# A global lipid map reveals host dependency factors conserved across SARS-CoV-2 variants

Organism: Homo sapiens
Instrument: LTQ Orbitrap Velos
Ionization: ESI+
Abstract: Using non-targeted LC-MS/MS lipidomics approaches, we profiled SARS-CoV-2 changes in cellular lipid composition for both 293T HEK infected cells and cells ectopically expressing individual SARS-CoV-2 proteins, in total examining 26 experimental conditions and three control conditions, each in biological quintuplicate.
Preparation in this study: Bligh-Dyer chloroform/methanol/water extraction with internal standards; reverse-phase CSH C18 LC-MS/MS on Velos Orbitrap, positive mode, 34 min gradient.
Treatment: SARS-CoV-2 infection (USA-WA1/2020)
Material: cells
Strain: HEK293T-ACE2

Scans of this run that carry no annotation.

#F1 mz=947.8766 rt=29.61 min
Top: m/z 927.7939 889.8248
High: m/z 587.7416 688.2721 592.6202 811.5820 930.6171 887.6899 462.4541 646.5697 201.0373 619.7632 642.7769 821.0057
Mid: m/z 617.6002 607.3024 637.8434 807.7280
Low: m/z 591.8281 673.3674

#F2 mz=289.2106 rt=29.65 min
Top: m/z 271.2213
High: m/z 243.2766 261.2261 253.1855 247.2170
Mid: m/z 228.1527 245.1663 229.1193 197.2213 180.2232 260.0948 156.0816 157.0807
Low: m/z 271.9510 161.1058 174.0668 205.0377 230.0899 257.2312 204.1623

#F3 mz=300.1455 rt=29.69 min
Top: m/z 283.1540
High: m/z 282.1553
Mid: m/z 254.3057 179.2274 240.2584 241.0782 185.0038 268.1668
Low: m/z 281.3407 225.2477 168.2047 194.1784 242.1506 105.0364 148.1699 208.1637 89.9965 153.1133 187.0979 144.0534 229.1762 226.2847

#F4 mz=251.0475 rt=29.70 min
Top: m/z 233.2673 133.1731 134.1656
Mid: m/z 215.0777 195.1407 191.2039
Low: m/z 234.2720 106.1390 232.1741 177.1207 236.1115 57.0845 175.1882 163.1366 194.1412 120.1539 219.1733

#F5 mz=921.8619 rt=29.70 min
Top: m/z 904.8054
High: m/z 620.7338 594.6755 606.5740 634.7062 622.6841 619.6843
Mid: m/z 567.8456 605.5516 566.6641 648.6746 592.5707 621.7203 634.0459 555.3602 636.6816 377.3510 664.6770 321.2572 578.7054 635.8289
Low: m/z 397.4516

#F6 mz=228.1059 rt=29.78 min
Top: m/z 187.0384 211.1461 210.1884
Mid: m/z 193.2228 182.1399 168.1311 200.0076 186.1295 196.1749 184.1562
Low: m/z 179.1058 151.1685 121.0477

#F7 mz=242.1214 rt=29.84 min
Top: m/z 225.2241
High: m/z 182.1961
Mid: m/z 200.0508 181.2054 207.0788 154.1481 197.1956 183.1052 224.1653
Low: m/z 113.1072 123.0488 109.1497

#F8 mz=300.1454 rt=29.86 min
Top: m/z 283.2259
High: m/z 282.2467 281.2785
Mid: m/z 123.1231 95.1060 243.8062 272.3233 228.0476 257.2504 208.1779 155.9886 199.0804
Low: m/z 170.2146 186.0529 67.0624 244.7484 182.1703 229.0791 160.1462 205.0283 234.1972 135.1667

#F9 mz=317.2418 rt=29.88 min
Top: m/z 299.2181
Mid: m/z 300.1926 163.1085 194.0314 197.1747 227.1564 106.9240 239.0065
Low: m/z 187.2316 111.0755 151.0857 271.0223 257.0030 256.2541 207.2062 103.1392 285.3008 149.0221 183.1722 275.0041 235.0463 255.1889

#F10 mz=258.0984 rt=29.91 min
Top: m/z 258.0987
Low: m/z 176.8947 96.8615 177.0799 103.0778 239.9069 246.8297

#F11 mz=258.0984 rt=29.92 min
Top: m/z 241.2300 182.1089
High: m/z 240.2754 217.0702
Mid: m/z 198.1284 59.0681 196.1596 150.1776
Low: m/z 225.2541 211.0670 223.1155

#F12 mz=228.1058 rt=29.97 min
Top: m/z 211.0358 187.0215 210.2243
High: m/z 193.1172 167.9673 186.2146
Mid: m/z 170.1106 182.1219 127.0260 209.0992 135.9974
Low: m/z 100.0868 103.0900 165.1628 155.1872 163.1607 144.0948 200.2033

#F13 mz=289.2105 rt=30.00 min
Top: m/z 272.2002 271.2285
High: m/z 251.2047 254.3120 246.9868 159.1590
Mid: m/z 245.1635 233.1338 243.1501 149.1954 229.0103 231.1363 258.0410 156.1353 243.8681 228.0982 215.2196
Low: m/z 205.2591 219.1977 114.0903 121.1122 230.2807

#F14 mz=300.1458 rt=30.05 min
Top: m/z 283.1994
Mid: m/z 253.9048 240.1511 225.1897
Low: m/z 144.1184 128.0784 226.8157 197.1340 262.2743 226.1489 199.2267 133.1775 295.2653 123.0532 186.1818 265.2830 142.9810 159.1597 245.9714 117.1172 241.0368 255.0790

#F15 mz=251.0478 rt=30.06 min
Top: m/z 233.2636
High: m/z 133.1662
Mid: m/z 234.2113 195.2077 205.1993
Low: m/z 127.1612 209.0370 193.2189 117.1443 175.1544 109.1400 119.1371 130.1444 137.1589 134.9285

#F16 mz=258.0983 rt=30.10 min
Top: m/z 258.0986
Low: m/z 113.9995 140.0757 178.0634 164.9182 98.8553

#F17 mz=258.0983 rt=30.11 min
Top: m/z 198.1721 241.2571 200.0613
High: m/z 202.2048 182.1019 145.1751 216.1103 215.1760
Mid: m/z 172.0995 228.1003 97.1344 125.1378 199.2476 162.9446
Low: m/z 243.2725

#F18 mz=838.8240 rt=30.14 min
Top: m/z 838.8134 778.8718
High: m/z 791.6261 823.1728 761.6041 363.3397
Mid: m/z 605.4429 537.5293 779.7599 751.6054 445.1426 820.3812 671.7364
Low: m/z 695.4368 514.4190 565.4120

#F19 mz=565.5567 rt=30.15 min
Top: m/z 309.1233
High: m/z 291.3559 183.1309 169.1964
Mid: m/z 141.1184 239.1713 253.2899 505.0358 197.2096 481.7818 123.1390 113.1078 155.0076 297.3525
Low: m/z 127.1211 447.4489 257.3156 556.4437 165.1323 345.2794 451.2184 398.3189

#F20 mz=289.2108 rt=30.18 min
Top: m/z 271.2509
Mid: m/z 254.2993 229.1495 227.2016 272.2815 233.1722 230.9593
Low: m/z 219.1142 137.1598 153.1829 220.2098 210.0968 247.0524 201.0474 149.1347 261.2063 217.2123

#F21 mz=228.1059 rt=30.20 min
Top: m/z 187.0289
High: m/z 211.1715
Mid: m/z 210.2407 182.1550 186.1196
Low: m/z 168.1439 191.8380 170.1155 103.0824 172.1295 156.1824 169.0233

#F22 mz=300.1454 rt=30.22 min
Top: m/z 283.2080
High: m/z 282.3285 239.9012
Mid: m/z 254.2199 265.1958 226.8973 224.9785
Low: m/z 212.0755 268.0522 226.1980 241.0869 186.1289 242.0970 123.1228 264.2115 194.1861 230.2522 163.0720 147.1200 255.2372

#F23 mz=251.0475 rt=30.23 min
Top: m/z 233.2457 132.1639
High: m/z 133.1601
Mid: m/z 118.0723 120.1446 191.1458 205.0240 195.2029 119.1178 193.0565 215.1469
Low: m/z 155.1556 117.0529 137.1339 135.1178 154.1744 139.1721 168.1419 121.0317 183.1840

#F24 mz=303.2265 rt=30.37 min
Top: m/z 285.3336
Mid: m/z 156.1591 203.0763 257.2396 225.1355 187.1690 88.0973
Low: m/z 221.1885 233.1705 247.0602 261.1578 139.0821 259.1477 241.2990 107.0782 201.2042 111.0609 207.0763 275.1662

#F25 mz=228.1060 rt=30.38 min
Top: m/z 186.9523
High: m/z 211.1031 210.1559
Mid: m/z 175.0700 170.1295
Low: m/z 198.1733 182.0324 209.1316 196.1805 155.0412 135.0968 168.0721

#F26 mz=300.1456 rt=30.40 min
Top: m/z 283.2718
High: m/z 282.2568
Mid: m/z 240.2475 254.2493 179.1545 149.1899 241.7981 123.1409 85.0446 269.2929
Low: m/z 243.2359 240.9028 248.2695 174.1459 155.1689 283.9437 212.1728 268.1889 239.1601 184.2269 183.1349

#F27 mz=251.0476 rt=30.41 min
Top: m/z 233.1436
High: m/z 134.1679 181.1516 191.1838
Mid: m/z 175.1977 120.1601 179.1801 215.2217 145.0659
Low: m/z 95.0943 234.1414 192.1010 207.2271 153.2023 194.2384 123.0930 193.2124

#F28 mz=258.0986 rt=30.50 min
Top: m/z 258.0985
Low: m/z 236.2309 198.2151 157.0420 161.8511 247.0727 150.1011

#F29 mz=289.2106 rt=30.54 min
Top: m/z 271.2256
High: m/z 247.2237 175.1569 229.0803
Mid: m/z 245.2279 205.0846 182.9890 244.3022 177.1685 107.1182 228.1822
Low: m/z 155.0796 174.0547 127.1500 235.2363 185.1485 225.2097 104.8987 113.0285 201.1759

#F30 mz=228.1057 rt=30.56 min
Top: m/z 187.0287 211.1381
High: m/z 210.2201
Mid: m/z 193.1780 186.0137 182.1446
Low: m/z 170.0707 113.0234 126.0783 121.1069 209.2092 59.0474 184.1896 129.1555

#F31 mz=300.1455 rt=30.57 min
Top: m/z 283.2781
High: m/z 282.1794
Mid: m/z 240.3044 239.1484
Low: m/z 151.1479 258.3081 262.2389 241.0508 223.1819 170.1517 230.1335 177.0932 120.1246 243.3054 255.2003 216.2612

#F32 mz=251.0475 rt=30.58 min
Top: m/z 133.0682 233.0974
High: m/z 134.0519 132.1503 209.1183
Mid: m/z 191.1003 215.0953 167.1619 223.1415 135.1191
Low: m/z 137.0492 175.0655 234.1230 169.1028 79.0806 205.2483 118.0415 131.0847 210.9425 183.1970 149.0017 192.0792

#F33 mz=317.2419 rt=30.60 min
Top: m/z 299.3621
High: m/z 247.1357 239.0963
Mid: m/z 261.1309 229.1841 243.1585 271.1165
Low: m/z 258.1279 146.9953 279.3501 185.0950 259.2056 213.1736 183.1333 211.2368 167.1946 200.9655 194.1319 105.1224

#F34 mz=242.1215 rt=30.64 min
Top: m/z 200.1574 181.9305
High: m/z 223.9731 225.0788
Mid: m/z 201.0555 206.1377 214.2092 198.1535 123.1357 197.0935 173.1302 196.1842
Low: m/z 135.8809 124.1458 110.1326 103.1368 151.0458 181.1339 155.1882

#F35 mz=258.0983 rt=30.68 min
Top: m/z 258.0986
Low: m/z 156.9928 227.1349 207.8667 141.8571 93.8984

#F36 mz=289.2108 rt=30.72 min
Top: m/z 271.2991
High: m/z 88.0252
Mid: m/z 247.1878 147.0103 231.0894 272.2647 261.2730 175.1063 211.2415 175.9514 230.1750
Low: m/z 228.9800 133.0666 236.0891 171.1736 227.9925 233.0093 226.0192 127.0081 160.9390 99.0918 156.9299

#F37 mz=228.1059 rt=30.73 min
Top: m/z 186.9831
High: m/z 211.1640 210.2269 193.1695 170.1056
Mid: m/z 175.2166 168.1001
Low: m/z 209.2442 123.9020 184.0280 173.0454 200.2079 191.1687 122.0873 221.9811

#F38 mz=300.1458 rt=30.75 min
Top: m/z 283.3173
High: m/z 282.3430
Mid: m/z 240.0334 258.1448 272.1492 188.0729 254.2770
Low: m/z 200.0025 280.1899 241.1476 168.1206 225.2198 195.0504 253.0706 118.9785 244.1080 146.0048 158.0241

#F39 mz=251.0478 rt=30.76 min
Top: m/z 233.2443 132.0820 133.1364
High: m/z 209.0405
Mid: m/z 193.0462 189.1242 215.1507 207.1666 123.1082 180.0405
Low: m/z 121.0911 175.2208 148.1707 80.8893 195.1810 111.0783 151.1785 139.1317

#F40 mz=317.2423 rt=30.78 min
Top: m/z 299.2122
High: m/z 271.2169 261.0860
Mid: m/z 259.1266 203.1457 243.1681 217.0331 205.1794 257.2382 102.9957 281.3414 132.9890 153.0646
Low: m/z 193.1633 289.2404 254.3073 200.1445 214.1460 171.0461 158.9921 239.0769 88.0124

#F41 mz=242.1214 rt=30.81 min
Top: m/z 242.1219
Low: m/z 106.0655

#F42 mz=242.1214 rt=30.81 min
Top: m/z 225.0558 181.9792 224.1933
High: m/z 200.0392 183.1653
Mid: m/z 164.1956 179.1609 199.1160 207.2268 103.0953 169.1529
Low: m/z 143.0132 153.0141 154.1182 168.1349 181.0957 183.9904

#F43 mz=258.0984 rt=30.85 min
Top: m/z 258.0986
Low: m/z 247.8962 165.1709 202.8147 178.8172 226.2529 146.0025 249.1818 102.0046

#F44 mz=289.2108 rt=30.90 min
Top: m/z 271.1912
High: m/z 233.2040 229.1207 272.0858 187.0407 177.1731 174.9632 261.0861
Mid: m/z 247.0882 97.1117 230.1151 198.1615 203.2167 207.1393 269.9100 241.1922 140.1639
Low: m/z 254.1559 215.1168 251.0223

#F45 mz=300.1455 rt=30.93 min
Top: m/z 283.2472
High: m/z 254.2119 282.2483
Mid: m/z 240.0144 170.1818 264.8873 187.1739 257.9431 243.1622 271.2227 191.2434 257.2189 266.0861 145.0669
Low: m/z 123.1215 243.9052 141.1383 150.1085 225.1485 156.0255 84.0986 253.1564

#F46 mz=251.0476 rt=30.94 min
Top: m/z 233.2290 133.0956
High: m/z 132.1558 134.0627 191.1727
Mid: m/z 109.1303 175.0197 119.1505 118.0924
Low: m/z 193.0721 234.2126 116.9392 149.1615 136.0382 210.9690 168.1357 195.0126 120.1023 232.2194 177.0513

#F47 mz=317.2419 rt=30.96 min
Top: m/z 299.1487
High: m/z 239.3015
Mid: m/z 257.1996 188.0717 271.1419 260.1676 259.0988 261.1306
Low: m/z 233.2399 159.0051 172.0202 230.1135 275.8814 221.0461 201.0154 300.1747 157.1404 241.2551 102.0984

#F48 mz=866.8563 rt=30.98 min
Top: m/z 405.2632 681.5939 538.4634
High: m/z 849.6294 593.5677 579.4548
Mid: m/z 565.4051

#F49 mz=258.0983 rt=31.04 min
Top: m/z 258.0985
Low: m/z 135.0788 229.2610

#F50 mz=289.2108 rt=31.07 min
Top: m/z 271.2239
High: m/z 229.0464 247.2780
Mid: m/z 272.1070 88.0466 227.2092 180.1205 192.9806 230.0920 236.2592 253.0092
Low: m/z 231.0934 153.1809 175.0759 205.1878 200.1754 161.1981 149.0416

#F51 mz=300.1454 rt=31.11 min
Top: m/z 283.2062
High: m/z 282.1522
Mid: m/z 186.1512 170.2148 241.1449 254.2755 239.2417 246.1639 199.1165 265.2022 283.8611 255.2733 123.0744
Low: m/z 240.1500 179.1803 262.2505 138.0865 106.1097 83.1151 175.9849 268.1655 238.2926

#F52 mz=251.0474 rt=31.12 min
Top: m/z 133.1582 132.0588 233.2036
High: m/z 134.1389 119.1447
Mid: m/z 193.1051 191.1473 205.1236 123.1231 215.1197 113.0262
Low: m/z 232.0043 124.8661 163.0497 223.2730 151.0122 121.0869 177.1031 155.0444 204.2487 141.0528 156.9062

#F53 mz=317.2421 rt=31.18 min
Top: m/z 299.2666
High: m/z 263.2495 259.2551 102.1363
Mid: m/z 257.2000 271.2150 285.0476 247.2720 135.0935 231.2648 275.1173
Low: m/z 261.2519 215.2626 217.2520 205.2299 190.2026 281.2659 175.1028 183.0748 289.2712

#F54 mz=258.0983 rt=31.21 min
Top: m/z 258.0984
Low: m/z 181.9776 98.1219 142.9196 188.1358 101.1172

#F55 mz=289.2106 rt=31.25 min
Top: m/z 271.2184 272.0990
High: m/z 261.2021 231.2545 229.0546 177.1303 230.2191
Mid: m/z 246.8634 273.1094 166.0561 145.0694 253.1274 187.1527 219.0604
Low: m/z 174.9745 201.1673 211.2215 135.1382 110.9468 259.2855

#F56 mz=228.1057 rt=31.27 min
Top: m/z 187.0588
High: m/z 211.0286
Mid: m/z 182.1256 210.1635 169.1408 168.2191
Low: m/z 186.1350 193.2160 188.1771 183.1747 170.0559 184.1207 130.0762

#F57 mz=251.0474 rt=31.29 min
Top: m/z 233.2007 133.1014
High: m/z 134.1371 195.2523 215.2367
Mid: m/z 132.1038 191.0956 209.1662 149.1336 99.1058
Low: m/z 156.1641 59.0230 111.0221 81.0290 204.9776 182.1979 78.9690 145.0225

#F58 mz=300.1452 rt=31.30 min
Top: m/z 283.2416
High: m/z 282.2902
Mid: m/z 240.2009 225.1158 210.1479 244.2479 258.0241 254.2784
Low: m/z 236.2547 243.1561 197.9118 265.2234 152.1599 83.0805 186.1048 132.0108 259.0876 137.9265 123.0616

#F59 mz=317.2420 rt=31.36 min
Top: m/z 299.2896
High: m/z 275.1669 271.3236
Mid: m/z 183.2062 131.0399 289.2942 219.0880 273.2761 193.1152 259.2285 215.1869 158.9684 211.2565 185.0927 106.0952
Low: m/z 264.2224 216.1654 143.1704 261.1651 163.1564 241.0490 281.3462

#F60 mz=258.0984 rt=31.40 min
Top: m/z 240.2438 241.2315
Mid: m/z 198.1230 176.1829 104.1141 226.1809 223.1720 239.1761 216.0162 200.1943 182.1031 140.0766
Low: m/z 211.2643 113.1183 212.2363

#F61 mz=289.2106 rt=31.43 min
Top: m/z 271.2635
High: m/z 231.0721
Mid: m/z 191.2099 177.1669 252.9072 272.2522 133.0552 174.9061 131.0417 159.0896 247.0899
Low: m/z 243.2506 270.2781 229.0559 207.1872 149.1669 261.0609 134.9752 112.0704 201.1937 184.2202 129.1059

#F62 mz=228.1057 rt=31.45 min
Top: m/z 187.0551
High: m/z 211.0741
Mid: m/z 210.1451 182.2029
Low: m/z 168.1099 193.2030 151.1700

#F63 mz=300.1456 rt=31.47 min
Top: m/z 283.3147 240.1346
High: m/z 282.2686
Mid: m/z 257.3071 281.3233 241.2007 210.9400 198.0166 199.1529
Low: m/z 245.1860 156.0894 242.2909 168.1529 254.2171 201.1846 216.1018 102.0610 183.2240 179.7882 258.2694 265.2414
